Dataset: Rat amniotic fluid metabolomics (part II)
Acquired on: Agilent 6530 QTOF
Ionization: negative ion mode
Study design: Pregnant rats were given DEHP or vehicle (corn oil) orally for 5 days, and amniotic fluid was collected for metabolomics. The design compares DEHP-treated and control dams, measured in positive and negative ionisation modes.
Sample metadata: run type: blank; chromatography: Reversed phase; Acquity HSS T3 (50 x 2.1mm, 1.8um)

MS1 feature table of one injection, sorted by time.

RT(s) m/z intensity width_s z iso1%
997 239.128 3.1e3 5 1 19
998 183.139 9.2e3 5 1 16
999 263.124 2.4e3 5 1 27
1000 398.937 3.8e3 21 - -
1001 307.098 5.2e3 5 1 25
1002 345.228 3.1e3 5 1 21
1003 190.928 1.8e3 209 - -
1004 446.291 2.0e3 4 1 28
1005 371.190 4.7e3 20 1 27
1006 431.228 3.2e3 6 1 31
1006 624.339 1.8e3 12 1 42
1006 253.141 1.5e3 20 - -
1007 297.124 1.5e3 6 1 27
1008 215.869 1.7e3 110 - -
1009 495.223 2.5e3 5 1 26
1009 329.233 3.2e3 13 1 27
1010 464.301 5.7e3 5 1 37
1010 443.157 2.0e3 14 - -
1014 511.255 2.2e3 5 1 34
1017 319.075 2.6e3 6 - -
1018 327.099 4.8e3 5 1 20
1018 239.128 4.5e3 5 1 17
1018 431.228 6.6e3 4 1 24
1020 201.149 1.6e3 21 - -
1021 351.218 2.9e3 8 1 29
1021 232.916 1.9e3 51 - -
1021 253.144 2.8e3 6 1 26
1023 415.226 1.5e3 6 - -
1024 233.861 1.6e3 11 - -
1026 241.144 4.8e3 5 1 22
1028 207.837 1.8e3 73 - -
1029 367.159 6.0e3 21 1 22
1031 351.217 3.3e3 5 1 19
1032 347.186 1.9e3 6 - -
1032 517.117 1.7e3 5 1 21
1032 528.283 1.6e3 5 - -
1033 255.090 2.7e3 6 - -
1034 640.333 1.5e3 7 1 42
1035 415.232 1.9e3 5 - -
1035 134.891 1.7e3 46 - -
1036 498.289 1.7e3 10 - -
1037 224.062 2.3e3 105 - -
1037 265.852 1.8e3 115 - -
1037 438.165 3.4e3 20 1 46
1037 233.862 1.6e3 27 - -
1038 427.134 4.8e3 25 - -
1038 439.169 1.6e3 12 - -
1039 505.150 2.2e3 23 1 27
1039 499.132 2.8e3 17 1 32
1040 429.133 2.0e3 23 - -
1040 377.159 1.6e3 5 - -
1040 622.322 2.6e3 6 1 40
1040 469.227 2.4e3 16 1 34
1040 417.211 2.2e3 5 1 23
1041 279.866 1.6e3 49 - -
1041 255.125 2.6e3 3 1 14
1043 427.211 2.2e3 18 1 25
1044 227.129 2.4e3 5 1 18
1045 205.840 2.3e3 146 - -
1045 467.263 1.7e3 4 - -
1046 265.111 2.6e3 4 - -
1046 361.164 1.6e3 5 - -
1047 134.865 1.9e3 71 - -
1048 613.360 1.9e3 5 1 43
1050 248.961 1.7e3 27 - -
1050 471.242 2.1e3 21 - -
1050 455.165 2.1e3 16 - -
1050 493.243 1.6e3 6 1 31
1050 466.197 1.5e3 13 - -
1051 515.286 3.4e3 5 1 33
1052 351.217 3.2e3 5 1 20
1053 465.195 6.0e3 17 - -
1053 201.149 5.3e3 6 1 12
1053 541.338 2.1e3 5 1 35
1053 417.213 6.2e3 6 1 23
1054 329.233 3.5e3 5 1 26
1054 265.110 2.5e3 5 - -
1056 227.129 6.0e3 4 1 14
1056 467.261 2.3e3 6 1 31
1057 301.106 7.1e3 5 1 18
1057 363.077 2.2e3 5 1 18
1058 441.213 1.7e3 6 - -
1059 456.201 4.3e3 5 1 38
1062 265.144 5.6e3 5 1 16
1062 243.159 3.3e3 4 - -
1063 469.227 2.7e3 24 1 37
1064 465.248 9.9e3 5 1 32
1064 329.233 3.6e3 5 1 22
1065 248.962 1.5e3 10 - -
1066 255.159 6.4e3 5 1 16
1067 497.275 2.8e3 6 1 33
1067 134.865 2.0e3 18 - -
1067 578.265 1.9e3 5 1 37
1068 516.295 5.7e3 4 1 27
1068 506.266 1.9e3 5 - -
1069 215.870 1.8e3 67 - -
1070 423.185 1.8e3 18 - -
1070 257.819 2.1e3 78 - -
1070 255.822 2.0e3 97 - -
1070 279.866 1.5e3 44 - -
1071 464.301 4.5e3 4 1 30
1071 248.959 1.7e3 4 - -
1072 606.328 2.7e3 7 1 42
1072 302.659 1.7e3 5 2 40
1074 396.193 2.8e3 19 - -
1074 531.309 6.3e3 5 1 32
1074 253.144 5.0e3 5 1 12
1074 495.259 1.7e3 7 - -
1075 395.190 1.0e4 21 - -
1075 134.891 1.7e3 16 - -
1076 513.272 2.7e3 6 1 43
1078 215.165 2.0e3 9 - -
1079 313.119 6.9e3 5 1 19
1079 525.342 2.1e3 5 1 47
1079 243.160 4.4e3 5 1 18
1079 446.290 1.5e3 8 1 36
1080 425.182 8.5e3 7 1 24
1080 213.150 1.6e3 6 - -
1081 372.193 2.0e3 22 - -
1081 629.354 2.0e3 5 1 40
1082 399.220 1.0e4 17 1 25
1084 360.086 5.7e3 5 1 23
1084 437.147 1.7e3 3 - -
1085 422.055 2.4e3 5 1 31
1085 455.229 6.2e3 5 1 23
1086 329.234 1.7e3 9 - -
1087 533.238 2.1e3 5 1 34
1088 385.237 6.6e3 5 1 25
1089 213.149 1.1e4 5 1 14
1090 255.160 7.7e3 5 1 17
1090 281.138 1.5e3 5 - -
1090 277.142 1.5e3 4 - -
1091 344.103 1.5e3 5 - -
1092 354.132 4.0e3 5 1 19
1094 541.337 5.3e3 5 1 42
1094 232.916 1.8e3 67 - -
1095 531.309 3.4e3 5 1 36
1096 561.232 2.9e3 6 1 37
1096 368.973 2.3e3 19 - -
1097 380.068 2.3e3 5 1 25
1098 583.313 2.5e3 5 1 35
1099 366.900 2.4e3 28 1 23
1099 509.242 2.1e3 4 - -
1099 368.896 3.0e3 34 - -
1100 599.250 3.0e3 4 1 39
1100 265.109 2.2e3 5 - -
1101 399.210 2.3e3 11 - -
1101 471.242 2.2e3 22 - -
1101 134.864 2.1e3 62 - -
1101 412.966 3.5e3 15 1 11
1102 493.245 1.9e3 6 1 36
1103 213.149 4.2e3 4 1 18
1103 653.223 1.9e3 5 1 39
1105 237.150 2.3e3 5 1 28
1106 301.119 3.3e3 5 1 23
1106 397.205 1.5e3 19 - -
1107 300.200 3.4e3 5 1 26
1107 437.163 1.5e3 18 - -
1108 415.216 1.9e3 21 - -
1108 333.207 1.9e3 18 - -
1109 372.901 1.5e3 21 - -
1110 567.317 2.6e3 6 1 39
1111 514.285 1.0e4 11 1 33
1111 224.062 2.5e3 193 - -
1112 232.915 1.8e3 20 - -
1112 134.891 1.8e3 34 - -
1113 215.165 3.0e3 8 1 18
1113 447.015 2.2e3 5 1 27
1113 674.356 1.5e3 6 1 31
1114 385.046 9.4e3 5 1 21
1114 375.017 3.0e3 5 1 20
1114 453.033 1.9e3 5 - -
1114 270.206 1.8e3 5 1 23
1114 447.135 1.8e3 12 - -
1116 565.302 7.7e3 5 1 36
1116 419.228 1.5e3 6 1 26
1118 541.338 5.6e3 4 1 32
1118 528.265 1.9e3 17 - -
1118 531.310 3.2e3 4 - -
1120 448.305 5.5e3 5 1 31
1120 279.157 1.6e3 8 - -
1122 497.276 1.0e4 5 1 25
1122 643.277 3.1e3 5 1 41
1122 629.259 1.7e3 5 1 54
1122 567.314 6.9e3 6 1 37
1122 581.241 6.7e3 6 1 44
1124 357.094 5.4e3 5 1 19
1124 427.216 3.3e3 18 1 31
1124 573.203 2.9e3 5 1 37
1124 347.065 2.2e3 6 - -
1125 325.082 8.3e3 5 1 17
1125 557.237 8.2e3 4 1 30
1125 351.076 8.1e3 5 1 17
1125 419.064 3.7e3 5 1 20
1125 223.134 3.1e3 5 - -
1125 579.219 3.0e3 4 1 48
1125 527.191 2.2e3 6 - -
1125 341.048 2.0e3 5 - -
1125 595.185 2.0e3 4 1 37
1125 289.106 4.8e3 5 1 15
1125 268.272 1.9e3 4 - -
1126 487.053 1.7e3 6 - -
1128 565.302 4.2e3 6 1 35
1128 249.150 2.6e3 3 1 23
1128 134.891 2.0e3 9 - -
1128 431.230 1.5e3 7 - -
1129 161.024 2.4e3 4 - -
1130 253.083 7.2e3 5 1 16
1130 372.899 1.5e3 5 - -
1132 465.250 5.0e3 6 1 32
1132 329.233 4.6e3 7 1 22
1132 351.217 2.5e3 8 1 22
1133 510.255 3.7e3 31 - -
1134 509.273 4.7e3 5 - -
1135 161.133 8.5e3 5 1 15
1135 341.098 3.6e3 5 1 17
1135 403.070 3.4e3 6 1 25
1135 324.023 2.3e3 5 - -
1135 489.272 2.1e3 6 - -
1135 563.195 1.5e3 3 - -
1136 335.081 8.0e3 5 1 22
1136 305.046 2.9e3 4 - -
1136 334.052 2.6e3 5 - -
1136 263.082 2.5e3 5 1 20
1136 301.111 2.3e3 5 - -
1136 471.057 1.8e3 6 - -
1136 701.464 4.6e3 3 1 45
1136 325.049 2.0e3 3 - -
1136 511.260 1.7e3 14 1 44
1137 624.338 8.7e3 9 1 42
1137 533.304 6.5e3 5 1 28
1137 627.287 4.3e3 5 1 46
1137 609.326 1.6e3 6 - -
1138 499.290 1.6e3 6 1 40
1138 532.293 9.8e3 4 - -
1138 393.263 2.7e3 3 - -
1138 335.221 2.0e3 7 1 33
1139 600.278 2.2e3 5 - -
1139 233.862 1.5e3 20 - -
1139 522.260 2.9e3 5 1 41
1139 594.259 2.8e3 5 1 36
1139 564.228 1.8e3 5 - -
1139 929.610 1.7e3 4 1 59
1140 134.892 1.9e3 3 - -
1140 333.203 1.6e3 8 - -
1142 556.325 5.6e3 5 1 36
1142 219.847 1.8e3 40 - -
1142 421.159 1.9e3 5 - -
1143 255.822 1.6e3 54 - -
1143 119.908 1.6e3 19 - -
1143 241.181 1.5e3 8 - -
1144 215.165 2.2e3 5 1 17
1144 265.852 1.7e3 14 - -
1145 387.286 2.4e3 4 1 31
1146 579.278 3.4e3 5 1 38
1146 134.864 1.8e3 4 - -
1148 567.317 8.4e3 5 1 36
1148 610.359 2.2e3 5 - -
1150 624.339 1.1e4 7 1 38
1150 269.175 2.4e3 12 1 25
1151 646.321 1.6e3 7 - -
1153 257.176 1.1e4 5 1 12
1153 333.206 3.5e3 5 1 24
1154 305.175 1.7e3 5 - -
1154 279.158 1.5e3 5 - -
1154 464.302 8.0e3 5 1 28
1155 335.223 4.6e3 6 1 29
1155 310.930 2.8e3 33 - -
1155 397.206 2.0e3 30 1 26
1156 610.359 4.5e3 5 1 39
1158 242.944 6.2e3 354 - -
1158 401.213 1.7e3 9 1 28
1158 287.223 1.8e3 4 - -
1159 281.174 1.9e3 28 1 19
1159 190.929 1.6e3 12 - -
1160 351.216 1.6e3 6 - -
1161 391.285 6.5e3 5 1 26
1161 459.272 2.9e3 5 1 33
1162 521.242 1.6e3 5 1 40
1163 511.259 3.4e3 39 - -
1164 489.273 3.5e3 5 1 27
1164 110.976 2.7e3 312 - -
1164 134.887 2.0e3 4 - -
1164 583.312 2.0e3 6 1 38
1164 211.170 1.9e3 6 - -
1165 646.320 2.7e3 7 1 41
1165 265.852 1.5e3 38 - -
1166 371.191 1.5e3 25 1 28
1166 399.220 5.7e3 25 - -
1167 546.297 6.0e3 4 1 29
1167 215.870 1.6e3 33 - -
1167 641.355 2.3e3 5 1 38
1168 493.244 4.2e3 5 1 30
1168 400.224 1.6e3 21 - -
1168 313.237 1.8e3 6 - -
1169 566.333 3.6e3 5 1 34
1169 233.862 2.0e3 38 - -
1169 119.908 1.6e3 22 - -
1169 337.236 1.5e3 5 - -
1169 510.253 8.7e3 48 - -
1169 283.154 1.9e3 3 - -
1169 681.346 1.7e3 5 1 33
1169 293.176 1.7e3 9 - -
1170 205.840 2.1e3 55 - -
1170 280.622 1.9e3 49 - -
1170 215.870 1.6e3 23 - -
1171 471.243 6.7e3 21 1 31
1172 580.326 3.4e3 6 1 35
1173 995.659 1.7e3 4 1 75
1175 335.223 6.1e3 9 1 28
1175 336.224 1.7e3 9 - -
1175 254.623 3.9e3 40 - -
1176 311.222 6.7e3 5 1 19
1176 391.285 1.6e3 5 1 35
1177 627.374 4.0e3 5 1 36
1177 459.272 1.8e3 6 1 40
1177 279.866 1.6e3 42 - -
1178 351.218 2.4e3 11 - -
1178 288.618 1.6e3 17 - -
1178 377.243 1.5e3 5 - -
1179 243.196 3.0e3 6 - -
1180 523.327 3.4e3 5 - -
1180 102.956 3.2e3 96 - -
1180 513.297 2.5e3 5 1 37
1181 411.203 5.5e3 5 1 24
1181 427.218 1.6e3 4 - -
1181 207.837 1.9e3 54 - -
1182 201.889 1.5e3 85 - -
1182 498.930 7.6e3 40 - -
1182 433.281 3.2e3 5 1 27
1182 359.222 1.9e3 12 1 29
1183 229.162 1.5e3 3 - -
1183 495.296 9.9e3 5 1 34
1183 232.915 1.9e3 87 - -
1184 528.264 8.4e3 66 - -
1184 453.285 2.6e3 5 1 32
1186 613.230 8.6e3 5 1 57
1186 615.244 3.9e3 4 1 29
1186 529.268 2.9e3 41 - -
1187 372.901 1.7e3 55 - -
1187 484.268 4.1e3 4 1 36
1188 425.204 2.0e3 19 - -
1188 656.344 1.8e3 5 1 52
1188 295.189 1.6e3 4 - -
1189 471.249 1.5e3 8 - -
1189 462.964 1.5e3 16 - -
1190 433.260 3.6e3 4 1 23
1190 229.181 1.6e3 10 - -
1191 345.168 2.3e3 5 - -
1191 624.336 1.6e3 8 - -
1192 335.222 6.3e3 4 1 25
1192 570.299 2.4e3 5 1 37
1192 648.312 1.6e3 5 1 40
1192 314.938 8.7e3 5 - -
1193 316.937 8.2e3 5 1 18
1193 171.138 3.0e3 5 - -
1193 271.065 1.8e3 6 - -
1193 528.346 6.8e3 5 - -
1193 651.482 5.1e3 4 1 44
1193 301.095 4.0e3 5 - -
1193 300.067 2.4e3 6 - -
1193 495.293 2.4e3 6 1 29
1193 624.259 2.2e3 5 1 52
1193 369.084 2.1e3 5 - -
1193 239.126 2.1e3 5 - -
1194 542.332 1.9e3 6 1 50
1194 604.204 3.0e3 6 1 45
1194 611.288 2.6e3 5 1 43
1194 627.374 2.4e3 5 - -
1195 293.176 1.7e3 5 - -
1195 815.248 1.8e3 4 1 50
1196 332.904 6.3e3 5 1 18
1196 290.912 1.8e3 5 - -
1197 334.902 8.8e3 5 1 16
1197 641.354 3.4e3 6 - -
1198 435.273 1.5e3 5 - -
1200 335.223 9.9e3 5 1 24
1200 528.178 6.7e3 5 1 35
1201 529.266 2.5e3 10 - -
1202 134.892 3.0e3 65 - -
1205 249.186 3.7e3 5 1 25
1205 375.190 2.4e3 10 1 26
1205 435.274 1.7e3 6 1 29
1206 627.374 3.6e3 5 1 46
1206 345.133 8.0e3 4 1 21
1206 311.222 4.0e3 6 1 20
1206 407.104 2.4e3 5 1 22
1206 343.156 2.0e3 7 1 29
1206 247.170 1.6e3 5 - -
1207 275.165 2.0e3 4 1 23
1207 279.866 1.7e3 18 - -
1207 413.120 1.5e3 5 - -
1207 335.105 2.5e3 5 - -
1207 556.325 2.3e3 3 1 37
1207 134.864 2.0e3 59 - -
1208 466.258 2.4e3 6 1 37
1208 190.928 1.6e3 55 - -
1209 601.323 5.4e3 5 1 34
1209 566.279 2.4e3 14 - -
1209 219.847 1.5e3 20 - -
